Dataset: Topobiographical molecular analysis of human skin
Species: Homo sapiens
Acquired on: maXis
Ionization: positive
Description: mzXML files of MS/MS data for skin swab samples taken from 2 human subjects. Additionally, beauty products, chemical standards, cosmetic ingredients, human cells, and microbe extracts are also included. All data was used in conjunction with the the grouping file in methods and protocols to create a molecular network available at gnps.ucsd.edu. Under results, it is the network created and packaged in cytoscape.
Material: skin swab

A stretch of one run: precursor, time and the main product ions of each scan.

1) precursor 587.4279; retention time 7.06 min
89.062 [7]
102.067 [6]
133.085 [9]
146.091 [6]
177.114 [7]
329.307 [6]
361.761 [6]
420.226 [9]
516.152 [6]
578.910 [23]
579.413 [11]
579.916 [12]
582.717 [7]
587.423 [100]

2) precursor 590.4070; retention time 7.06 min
133.085 [17]
134.090 [13]
333.202 [16]
337.105 [13]
365.139 [14]
578.917 [24]
579.416 [29]
579.925 [28]
581.887 [15]
587.418 [52]
587.920 [80]
588.028 [13]
588.426 [94]
590.402 [100]

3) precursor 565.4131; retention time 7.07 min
102.066 [4]
133.086 [12]
134.084 [4]
155.100 [4]
285.275 [4]
339.713 [4]
359.281 [4]
461.270 [6]
556.893 [28]
557.396 [19]
558.406 [5]
559.882 [7]
562.382 [5]
565.410 [100]

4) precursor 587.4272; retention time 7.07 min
113.059 [9]
133.086 [8]
169.103 [8]
198.147 [7]
327.761 [7]
337.091 [11]
406.250 [8]
482.347 [7]
572.610 [7]
578.910 [18]
579.404 [12]
579.920 [14]
581.374 [8]
587.424 [100]

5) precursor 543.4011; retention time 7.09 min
133.085 [9]
177.110 [5]
377.209 [5]
436.761 [5]
490.860 [5]
492.857 [4]
494.830 [4]
497.316 [5]
534.883 [46]
535.388 [17]
535.885 [7]
537.361 [16]
537.861 [10]
543.396 [100]

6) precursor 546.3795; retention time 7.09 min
89.059 [10]
177.111 [11]
221.142 [12]
243.142 [11]
437.270 [11]
534.881 [45]
535.386 [51]
535.886 [21]
537.362 [25]
537.860 [16]
543.395 [79]
543.896 [100]
544.396 [36]
546.378 [70]

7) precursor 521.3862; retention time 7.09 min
134.086 [13]
163.115 [8]
327.761 [8]
414.761 [12]
421.768 [8]
457.771 [8]
468.846 [8]
483.352 [8]
504.360 [12]
512.869 [51]
513.367 [37]
515.346 [16]
515.858 [15]
521.381 [100]

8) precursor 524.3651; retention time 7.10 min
133.087 [35]
177.115 [16]
329.302 [14]
512.865 [48]
513.369 [38]
513.877 [43]
514.363 [14]
515.347 [36]
515.390 [15]
515.851 [14]
521.383 [71]
521.883 [94]
522.386 [34]
524.357 [100]

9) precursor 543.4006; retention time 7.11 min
173.011 [7]
177.120 [8]
227.127 [14]
311.269 [7]
405.770 [9]
438.279 [9]
451.319 [8]
459.836 [7]
497.813 [12]
534.882 [54]
535.382 [22]
535.892 [9]
537.363 [12]
543.399 [100]

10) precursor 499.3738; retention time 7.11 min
271.120 [9]
295.688 [14]
317.715 [8]
384.740 [9]
392.741 [14]
393.246 [8]
395.222 [20]
451.322 [12]
490.857 [68]
491.362 [28]
491.858 [21]
493.340 [17]
493.847 [33]
499.371 [100]

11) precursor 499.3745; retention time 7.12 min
133.085 [19]
177.087 [6]
177.112 [5]
210.113 [5]
392.745 [13]
395.225 [5]
490.858 [95]
491.358 [36]
491.861 [15]
492.361 [8]
493.335 [19]
493.837 [17]
494.340 [7]
499.370 [100]

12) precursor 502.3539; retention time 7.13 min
102.067 [15]
133.084 [20]
384.230 [15]
490.860 [60]
491.358 [58]
491.859 [24]
492.361 [13]
493.337 [58]
493.837 [39]
494.339 [17]
499.372 [100]
499.871 [75]
500.375 [20]
502.351 [50]

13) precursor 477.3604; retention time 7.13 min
133.085 [26]
177.110 [13]
232.128 [14]
349.777 [12]
362.221 [19]
371.237 [20]
371.783 [13]
373.210 [22]
468.843 [86]
469.343 [73]
469.845 [29]
471.324 [40]
471.824 [20]
477.358 [100]

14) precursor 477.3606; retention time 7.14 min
133.085 [11]
177.112 [13]
254.139 [8]
362.224 [12]
370.737 [16]
373.213 [10]
373.714 [8]
468.845 [100]
469.342 [44]
469.849 [23]
470.347 [9]
471.320 [53]
471.823 [17]
477.357 [95]

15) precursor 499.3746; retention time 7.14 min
133.085 [16]
144.077 [9]
254.146 [7]
265.176 [8]
318.200 [7]
330.231 [8]
439.191 [9]
490.856 [53]
491.359 [33]
491.855 [16]
492.359 [15]
493.331 [31]
493.838 [10]
499.369 [100]

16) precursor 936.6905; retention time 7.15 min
89.060 [5]
115.075 [4]
118.091 [4]
131.071 [4]
133.087 [8]
221.145 [4]
337.088 [4]
611.481 [4]
833.602 [4]
913.017 [5]
919.664 [7]
920.657 [5]
932.537 [4]
936.686 [100]

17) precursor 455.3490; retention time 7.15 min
124.079 [10]
133.084 [11]
177.111 [7]
285.272 [10]
348.718 [9]
351.693 [11]
438.318 [8]
446.829 [100]
447.333 [37]
447.831 [10]
449.308 [38]
449.812 [25]
450.314 [11]
455.344 [62]

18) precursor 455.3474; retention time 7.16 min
133.086 [11]
221.139 [9]
340.210 [12]
348.722 [12]
351.696 [13]
438.309 [9]
438.827 [9]
446.830 [90]
447.332 [100]
447.836 [19]
448.341 [12]
449.306 [72]
449.813 [23]
455.343 [55]

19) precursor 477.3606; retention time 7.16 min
133.086 [12]
221.133 [12]
349.728 [9]
370.738 [17]
372.239 [10]
392.768 [9]
460.330 [10]
468.845 [100]
469.345 [85]
469.844 [21]
471.322 [57]
471.825 [18]
472.327 [14]
477.359 [62]

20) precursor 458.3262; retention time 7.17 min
243.151 [14]
340.709 [16]
351.204 [30]
351.698 [14]
446.832 [31]
447.333 [49]
447.831 [22]
449.310 [100]
449.807 [45]
450.313 [20]
455.340 [14]
455.847 [25]
456.348 [16]
458.320 [40]

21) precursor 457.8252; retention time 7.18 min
177.112 [17]
243.150 [14]
265.159 [14]
340.206 [15]
351.200 [22]
351.706 [26]
446.830 [78]
447.331 [59]
447.832 [16]
449.308 [100]
449.810 [53]
455.344 [59]
455.843 [32]
457.822 [81]

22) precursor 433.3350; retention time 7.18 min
111.075 [11]
210.113 [17]
276.159 [13]
285.272 [13]
318.196 [32]
318.688 [18]
327.221 [11]
329.190 [22]
416.305 [17]
424.815 [100]
425.316 [65]
427.297 [68]
427.798 [44]
433.336 [36]

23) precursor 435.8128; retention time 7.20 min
133.087 [16]
177.112 [9]
254.137 [9]
285.285 [10]
318.704 [13]
329.190 [24]
329.688 [11]
424.818 [32]
425.319 [43]
427.297 [100]
427.797 [25]
428.285 [22]
433.831 [21]
435.813 [35]

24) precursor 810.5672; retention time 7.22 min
99.057 [8]
109.063 [9]
133.086 [9]
161.049 [9]
178.111 [8]
289.993 [8]
299.076 [8]
397.225 [8]
547.851 [9]
679.472 [9]
692.338 [8]
806.620 [9]
808.607 [11]
810.557 [100]

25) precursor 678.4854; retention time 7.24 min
169.075 [11]
283.256 [12]
329.216 [12]
338.106 [14]
365.139 [33]
366.139 [17]
374.263 [14]
391.339 [12]
417.744 [14]
434.322 [14]
538.652 [12]
674.537 [22]
675.539 [17]
678.483 [100]

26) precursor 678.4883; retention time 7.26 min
117.093 [5]
124.079 [5]
284.879 [5]
285.168 [4]
321.278 [4]
329.219 [8]
337.105 [8]
365.131 [21]
366.133 [7]
600.449 [5]
658.514 [5]
674.537 [10]
675.526 [6]
678.481 [100]

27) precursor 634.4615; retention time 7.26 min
107.080 [14]
117.089 [13]
177.046 [17]
243.152 [12]
265.163 [12]
270.813 [12]
291.128 [13]
311.287 [13]
381.242 [16]
398.783 [15]
456.364 [13]
614.853 [13]
630.490 [12]
634.457 [100]

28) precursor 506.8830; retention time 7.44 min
299.290 [13]
300.304 [10]
309.276 [12]
377.199 [10]
392.757 [15]
467.806 [10]
485.760 [13]
497.863 [61]
498.367 [42]
498.868 [23]
499.366 [13]
500.344 [20]
500.843 [17]
506.879 [100]

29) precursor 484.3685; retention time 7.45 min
133.085 [12]
337.256 [8]
356.788 [9]
362.224 [14]
370.738 [14]
397.193 [9]
475.853 [100]
476.353 [40]
476.859 [15]
477.355 [9]
478.327 [19]
478.835 [26]
481.358 [9]
484.366 [66]

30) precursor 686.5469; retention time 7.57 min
118.093 [8]
133.083 [14]
265.160 [15]
285.833 [8]
309.136 [8]
340.968 [8]
394.215 [9]
459.282 [12]
517.355 [8]
589.426 [26]
590.423 [12]
669.510 [20]
670.518 [14]
686.539 [100]

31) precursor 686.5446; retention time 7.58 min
117.088 [3]
133.084 [14]
177.114 [4]
221.136 [8]
283.188 [3]
299.291 [4]
343.315 [6]
371.222 [4]
459.267 [4]
589.430 [14]
590.425 [5]
669.514 [25]
670.521 [14]
686.542 [100]

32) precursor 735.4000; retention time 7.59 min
117.110 [9]
159.135 [9]
173.155 [9]
239.084 [8]
285.692 [9]
309.130 [8]
499.322 [9]
504.324 [10]
615.432 [36]
634.457 [11]
719.491 [9]
731.568 [15]
732.569 [18]
735.391 [100]

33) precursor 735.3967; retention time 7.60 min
115.114 [10]
133.079 [9]
173.153 [11]
199.094 [9]
210.012 [10]
221.135 [10]
286.287 [10]
337.928 [9]
393.777 [12]
564.665 [11]
615.443 [37]
616.452 [14]
656.516 [10]
735.394 [100]

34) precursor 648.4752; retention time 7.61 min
117.091 [36]
133.083 [45]
146.108 [38]
190.114 [44]
221.140 [56]
228.150 [36]
287.166 [55]
318.200 [42]
337.106 [100]
357.333 [36]
527.306 [44]
568.399 [38]
637.444 [40]
645.475 [47]

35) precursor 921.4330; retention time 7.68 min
299.927 [23]
319.931 [44]
339.932 [24]
433.941 [25]
441.228 [25]
453.947 [38]
523.960 [24]
545.954 [25]
546.948 [35]
563.972 [25]
565.958 [61]
677.975 [64]
789.992 [74]
921.422 [100]

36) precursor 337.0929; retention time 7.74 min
164.104 [96]
200.966 [83]
204.059 [100]
238.066 [92]
250.989 [83]
270.861 [83]

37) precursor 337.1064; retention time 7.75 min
141.065 [4]
275.825 [4]
285.074 [5]
335.117 [4]
335.218 [4]
337.103 [100]

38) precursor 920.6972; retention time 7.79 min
247.930 [48]
266.925 [35]
321.931 [53]
341.933 [33]
342.917 [35]
543.963 [60]
545.971 [35]
563.952 [33]
565.962 [54]
677.976 [72]
678.964 [45]
789.998 [81]
791.001 [38]
920.690 [100]

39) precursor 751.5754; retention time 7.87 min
77.981 [6]
99.078 [6]
117.085 [6]
173.154 [12]
176.137 [7]
231.154 [6]
233.173 [11]
393.248 [6]
423.263 [7]
571.897 [8]
655.693 [7]
699.480 [7]
749.536 [100]
751.571 [64]

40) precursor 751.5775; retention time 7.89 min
115.110 [9]
117.092 [8]
173.153 [13]
185.128 [9]
241.202 [9]
269.727 [11]
446.315 [8]
485.252 [21]
563.182 [9]
609.054 [8]
743.528 [9]
747.170 [9]
749.535 [59]
751.573 [100]

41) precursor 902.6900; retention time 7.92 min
155.095 [25]
231.194 [22]
239.144 [29]
269.221 [23]
281.180 [26]
296.194 [44]
370.993 [25]
386.879 [22]
417.983 [22]
447.736 [25]
460.561 [23]
465.257 [22]
885.653 [29]
902.677 [100]

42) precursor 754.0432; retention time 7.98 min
94.067 [8]
101.099 [8]
173.151 [14]
231.194 [8]
298.738 [8]
314.222 [8]
337.104 [8]
529.287 [15]
543.392 [9]
751.415 [9]
751.568 [100]
752.071 [73]
752.500 [8]
754.052 [71]

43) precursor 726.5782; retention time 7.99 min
103.072 [7]
133.088 [10]
175.139 [7]
177.115 [8]
216.167 [7]
254.149 [6]
307.185 [7]
415.276 [6]
451.821 [8]
546.999 [7]
569.195 [6]
709.541 [20]
710.563 [14]
726.572 [100]

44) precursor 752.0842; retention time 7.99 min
115.110 [65]
173.153 [100]
330.885 [24]
340.777 [26]
365.132 [29]
474.194 [24]
523.368 [24]
523.818 [27]
555.396 [27]
626.527 [25]
724.032 [24]
744.054 [26]
744.577 [30]
748.509 [26]

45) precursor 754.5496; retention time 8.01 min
115.112 [12]
116.113 [10]
117.092 [13]
173.151 [33]
175.134 [8]
231.190 [12]
299.240 [10]
743.060 [9]
751.572 [57]
752.072 [100]
752.509 [9]
752.575 [50]
752.740 [9]
754.548 [55]

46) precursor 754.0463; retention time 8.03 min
115.110 [8]
117.091 [8]
124.081 [6]
160.142 [5]
173.156 [10]
233.183 [5]
291.213 [7]
365.135 [6]
704.495 [7]
743.054 [7]
743.565 [10]
751.572 [100]
752.075 [85]
754.050 [44]

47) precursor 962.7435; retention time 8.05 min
173.154 [6]
191.170 [6]
207.095 [6]
233.186 [6]
261.214 [6]
275.204 [7]
315.280 [6]
344.143 [7]
536.812 [7]
628.385 [7]
754.486 [7]
780.461 [6]
946.714 [7]
962.734 [100]

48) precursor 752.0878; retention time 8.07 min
115.110 [100]
173.151 [63]
174.159 [32]
233.175 [51]
269.714 [32]
365.136 [41]
369.268 [32]
387.290 [38]
621.442 [32]
743.631 [32]
745.541 [41]
749.416 [47]
750.429 [32]
750.539 [46]

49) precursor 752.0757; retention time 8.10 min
101.091 [14]
115.110 [15]
173.154 [13]
208.117 [10]
208.918 [10]
232.186 [10]
239.150 [11]
365.138 [11]
398.652 [13]
566.088 [14]
653.638 [11]
743.038 [15]
749.413 [11]
752.073 [100]

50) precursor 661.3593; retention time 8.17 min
154.969 [11]
155.098 [9]
265.099 [14]
267.151 [8]
282.161 [10]
341.343 [8]
384.895 [10]
513.374 [9]
541.405 [11]
542.410 [15]
549.373 [9]
581.446 [11]
641.476 [9]
661.352 [100]

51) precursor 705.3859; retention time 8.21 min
133.085 [9]
221.135 [7]
239.083 [8]
243.117 [6]
249.217 [9]
299.839 [7]
339.116 [7]
365.132 [31]
366.136 [14]
375.013 [6]
415.248 [6]
482.748 [7]
585.431 [20]
705.380 [100]

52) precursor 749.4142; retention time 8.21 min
115.114 [12]
173.153 [25]
231.193 [12]
239.083 [17]
291.219 [14]
307.251 [11]
327.758 [12]
347.282 [18]
358.776 [13]
629.450 [42]
630.450 [21]
743.554 [20]
746.508 [12]
749.408 [100]

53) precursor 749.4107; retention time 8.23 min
117.088 [10]
173.153 [22]
214.155 [14]
231.194 [16]
233.171 [11]
234.175 [11]
241.196 [13]
269.715 [15]
289.236 [13]
629.454 [17]
630.458 [15]
670.525 [10]
743.057 [15]
749.406 [100]

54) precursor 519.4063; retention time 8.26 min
115.110 [26]
117.090 [17]
173.154 [45]
243.181 [18]
289.238 [37]
298.737 [30]
427.307 [17]
510.890 [97]
511.392 [100]
511.893 [26]
512.410 [14]
513.371 [57]
513.873 [30]
519.404 [87]

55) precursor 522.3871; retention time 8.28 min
115.114 [22]
117.089 [26]
173.152 [67]
214.156 [34]
241.203 [19]
510.885 [34]
511.392 [67]
512.390 [19]
513.362 [100]
513.869 [56]
519.399 [49]
519.908 [50]
520.409 [26]
522.383 [94]

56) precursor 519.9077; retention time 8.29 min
115.109 [22]
117.089 [29]
173.151 [47]
214.155 [24]
231.196 [22]
233.173 [23]
269.714 [21]
510.890 [100]
511.392 [62]
511.894 [33]
512.388 [20]
513.370 [71]
514.372 [18]
519.904 [70]

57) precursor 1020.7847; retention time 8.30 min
101.093 [6]
115.110 [4]
173.153 [8]
174.157 [3]
175.132 [4]
217.186 [4]
231.197 [4]
289.240 [4]
347.278 [5]
405.320 [3]
406.331 [4]
660.053 [3]
771.842 [3]
1020.779 [100]

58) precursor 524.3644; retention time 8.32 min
173.152 [22]
214.151 [12]
265.260 [10]
272.197 [10]
302.721 [9]
330.242 [11]
389.257 [15]
512.924 [11]
513.369 [34]
513.869 [20]
521.218 [12]
521.882 [100]
522.382 [49]
524.361 [36]

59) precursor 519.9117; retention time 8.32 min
115.112 [43]
173.151 [39]
175.133 [21]
231.192 [20]
272.197 [28]
299.767 [17]
301.215 [24]
330.238 [25]
510.893 [100]
511.393 [79]
511.894 [22]
513.373 [25]
513.863 [31]
519.904 [21]

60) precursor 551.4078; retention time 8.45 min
115.109 [25]
173.154 [26]
214.155 [28]
231.196 [30]
233.172 [33]
539.909 [100]
540.413 [58]
541.414 [27]
542.392 [78]
542.892 [53]
548.426 [91]
548.926 [84]
549.427 [48]
551.405 [88]
